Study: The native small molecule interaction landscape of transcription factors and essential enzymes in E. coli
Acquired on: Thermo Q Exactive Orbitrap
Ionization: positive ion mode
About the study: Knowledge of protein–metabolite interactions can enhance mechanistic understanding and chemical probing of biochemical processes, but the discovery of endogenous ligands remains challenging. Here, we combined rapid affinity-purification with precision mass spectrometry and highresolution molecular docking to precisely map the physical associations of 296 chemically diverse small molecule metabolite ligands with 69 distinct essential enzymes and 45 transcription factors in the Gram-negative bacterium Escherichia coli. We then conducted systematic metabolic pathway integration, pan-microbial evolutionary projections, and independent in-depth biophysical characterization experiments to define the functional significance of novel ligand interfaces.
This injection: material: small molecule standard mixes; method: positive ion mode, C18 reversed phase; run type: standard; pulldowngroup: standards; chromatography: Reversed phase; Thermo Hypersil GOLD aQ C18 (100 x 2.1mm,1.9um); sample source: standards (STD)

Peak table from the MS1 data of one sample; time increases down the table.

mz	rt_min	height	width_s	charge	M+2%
375.020	2.81	4.9e4	4	-	-
234.034	2.81	4.8e4	5	-	-
313.970	2.81	4.5e4	5	-	-
259.083	2.81	4.4e4	4	-	-
340.904	2.81	4.2e4	7	-	-
235.956	2.81	4.1e4	4	-	-
324.030	2.81	4.0e4	4	-	-
236.001	2.81	3.8e4	5	-	-
219.990	2.81	3.8e4	5	-	-
304.007	2.81	3.7e4	4	-	-
255.964	2.81	3.7e4	5	-	-
329.099	2.81	3.6e4	4	-	-
170.995	2.81	3.1e4	4	-	-
453.344	2.83	3.1e5	5	1	-
333.065	2.83	2.9e5	4	-	-
239.023	2.83	2.8e5	4	-	-
362.045	2.83	2.6e5	4	-	-
225.993	2.83	2.4e5	4	-	-
229.988	2.83	2.2e5	5	-	-
253.000	2.83	2.1e5	7	-	-
211.005	2.83	2.0e5	4	-	-
244.003	2.83	1.9e5	7	-	-
271.980	2.83	1.9e5	4	-	-
154.063	2.83	1.7e5	5	-	-
367.048	2.83	1.5e5	4	-	-
293.027	2.83	1.5e5	7	-	-
228.021	2.83	1.4e5	4	-	-
307.043	2.83	1.4e5	5	-	-
365.053	2.83	1.3e5	4	-	-
253.998	2.83	1.2e5	4	-	-
347.042	2.83	1.2e5	4	-	-
161.079	2.83	1.2e5	5	-	-
275.006	2.83	1.2e5	5	-	-
249.071	2.83	1.1e5	4	-	-
322.063	2.83	1.1e5	4	-	-
409.059	2.83	1.1e5	4	-	-
262.977	2.83	9.9e4	5	-	-
281.983	2.83	9.7e4	7	-	-
287.022	2.83	9.7e4	5	-	-
333.009	2.83	9.5e4	5	-	-
197.961	2.83	9.1e4	4	-	-
258.019	2.83	9.0e4	7	-	-
281.050	2.83	8.6e4	4	-	-
273.072	2.83	8.0e4	7	-	-
200.026	2.83	7.9e4	4	-	-
353.033	2.83	7.5e4	4	-	-
303.048	2.83	7.4e4	5	-	-
271.040	2.83	7.3e4	5	-	-
287.004	2.83	7.2e4	4	-	-
259.027	2.83	7.0e4	7	-	-
214.042	2.83	6.7e4	5	-	-
258.991	2.83	6.6e4	8	-	-
448.962	2.83	6.2e4	4	-	-
381.064	2.83	6.0e4	4	-	-
372.931	2.83	6.0e4	7	-	-
196.004	2.83	5.9e4	4	-	-
210.989	2.83	5.8e4	5	-	-
275.053	2.83	5.6e4	4	-	-
215.972	2.83	5.5e4	4	-	-
211.940	2.83	5.4e4	4	-	-
244.967	2.83	5.4e4	5	-	-
317.037	2.83	5.3e4	5	-	-
261.092	2.83	5.2e4	4	-	-
193.966	2.83	5.0e4	4	-	-
239.972	2.83	4.9e4	5	-	-
292.019	2.83	4.8e4	3	-	-
210.968	2.83	4.7e4	8	-	-
272.009	2.83	4.5e4	4	-	-
184.031	2.83	4.4e4	3	-	-
279.011	2.83	4.4e4	5	-	-
475.326	2.83	4.3e4	4	-	-
211.028	2.83	4.0e4	4	-	-
361.057	2.83	4.0e4	4	-	-
250.993	2.83	3.9e4	4	-	-
161.071	2.83	3.9e4	5	-	-
278.004	2.83	3.8e4	4	-	-
271.049	2.83	3.8e4	5	-	-
214.015	2.83	3.8e4	5	-	-
177.993	2.83	3.5e4	12	-	-
311.038	2.83	3.4e4	5	-	-
358.915	2.83	3.2e4	8	-	-
271.998	2.83	3.1e4	5	-	-
283.083	2.83	3.0e4	8	-	-
257.993	2.83	2.9e4	5	-	-
342.970	2.83	2.6e4	4	-	-
507.100	2.83	2.6e4	21	-	-
340.166	2.85	7.5e4	5	-	-
322.155	2.85	7.0e4	11	-	-
354.920	2.85	4.5e4	5	-	-
385.938	2.85	4.3e4	5	-	-
319.082	2.85	4.2e4	16	-	-
247.027	2.85	4.1e4	8	-	-
345.120	2.86	2.3e5	6	1	-
251.128	2.86	9.6e4	7	-	-
455.128	2.86	6.3e4	4	-	-
344.136	2.86	6.1e4	4	-	-
296.067	2.86	5.4e4	4	-	-
216.102	2.86	5.3e4	3	-	-
159.068	2.86	4.6e4	10	-	-
564.360	2.86	3.4e4	3	-	-
389.182	2.88	6.6e4	4	-	-
363.119	2.88	2.8e4	6	-	-
263.139	2.90	1.5e5	4	-	-
345.109	2.90	6.2e4	21	-	-
246.044	2.92	2.1e5	6	1	-
260.021	2.92	1.5e5	4	-	-
160.076	2.92	1.3e5	6	-	-
184.074	2.92	1.1e5	4	-	-
356.058	2.92	1.1e5	4	-	-
303.020	2.92	1.1e5	4	-	-
261.019	2.92	7.8e4	4	-	-
230.999	2.92	7.3e4	4	-	-
266.012	2.92	6.4e4	4	-	-
294.025	2.92	6.1e4	4	-	-
270.061	2.92	5.9e4	4	-	-
275.025	2.92	5.7e4	4	-	-
309.160	2.92	4.8e4	4	-	-
392.960	2.92	4.6e4	4	-	-
264.055	2.92	3.8e4	4	-	-
223.133	2.92	3.1e4	7	-	-
177.079	2.92	2.6e4	6	-	-
251.988	2.94	2.4e5	6	-	-
161.084	2.94	2.3e5	7	-	-
239.071	2.94	1.9e5	6	-	-
240.079	2.94	1.8e5	6	-	-
336.145	2.94	1.2e5	4	-	-
178.086	2.94	9.2e4	7	-	-
341.011	2.94	6.2e4	4	-	-
349.991	2.94	5.3e4	4	-	-
236.086	2.94	3.3e4	4	-	-
265.015	2.94	3.2e4	4	-	-
206.099	2.94	3.2e4	6	-	-
219.066	2.96	2.2e5	6	-	-
475.326	2.96	6.3e4	6	-	-
187.039	2.96	3.1e4	6	-	-
244.134	2.97	1.4e5	6	1	-
319.002	2.97	1.4e5	4	-	-
202.050	2.97	1.3e5	4	-	-
291.007	2.97	1.2e5	4	-	-
308.973	2.97	6.0e4	6	-	-
241.059	2.97	5.8e4	4	-	-
249.076	2.97	4.3e4	9	-	-
293.102	2.97	4.1e4	9	-	-
268.935	2.97	2.8e4	19	-	-
302.905	2.97	2.7e4	19	-	-
246.149	2.99	1.4e5	6	1	-
354.182	2.99	1.2e5	8	1	-
409.140	2.99	6.5e4	4	-	-
262.144	2.99	5.8e4	6	-	-
248.901	2.99	3.0e4	20	-	-
234.952	2.99	2.7e4	20	-	-
289.155	3.01	1.1e5	7	1	-
358.151	3.01	7.7e4	4	-	-
262.079	3.01	6.1e4	9	-	-
272.855	3.01	3.8e4	20	-	-
334.155	3.01	3.1e4	4	-	-
154.553	3.01	3.1e4	4	-	-
392.136	3.01	2.8e4	4	-	-
388.166	3.03	6.2e4	7	-	-
237.149	3.03	4.0e4	18	-	-
269.093	3.03	3.2e4	6	-	-
213.076	3.03	3.1e4	4	-	-
262.983	3.03	2.8e4	19	-	-
566.429	3.05	1.3e5	6	1	-
230.082	3.05	4.2e4	4	-	-
418.130	3.05	2.7e4	4	-	-
490.897	3.07	1.7e5	6	-	-
411.156	3.07	6.3e4	6	-	-
295.082	3.07	6.3e4	7	-	-
381.109	3.07	4.7e4	6	-	-
315.134	3.07	3.4e4	22	-	-
251.186	3.07	2.6e4	7	-	-
350.160	3.09	1.7e5	4	-	-
461.193	3.09	9.9e4	6	1	-
407.135	3.09	6.9e4	8	1	-
365.161	3.09	4.5e4	4	-	-
273.168	3.09	4.4e4	7	-	-
231.138	3.10	3.2e4	6	-	-
425.135	3.12	2.1e5	6	-	-
379.093	3.12	7.2e4	6	-	-
459.178	3.12	6.9e4	4	-	-
309.131	3.12	5.4e4	4	-	-
301.048	3.12	2.6e4	6	-	-
305.102	3.14	2.8e5	10	-	-
261.124	3.14	2.7e5	7	1	-
307.118	3.14	2.1e5	9	1	-
306.111	3.14	1.5e5	6	-	-
218.082	3.14	7.0e4	4	-	-
251.092	3.14	6.3e4	6	-	-
260.116	3.14	3.4e4	7	-	-
275.092	3.14	3.1e4	4	-	-
329.100	3.14	2.8e4	9	-	-
257.081	3.16	9.1e4	4	-	-
448.187	3.16	7.3e4	5	-	-
295.060	3.16	4.1e4	7	-	-
416.136	3.18	2.2e5	6	1	-
227.154	3.18	1.1e5	5	-	-
299.078	3.18	5.5e4	4	-	-
185.021	3.20	3.1e5	4	-	-
242.284	3.20	2.7e5	7	1	-
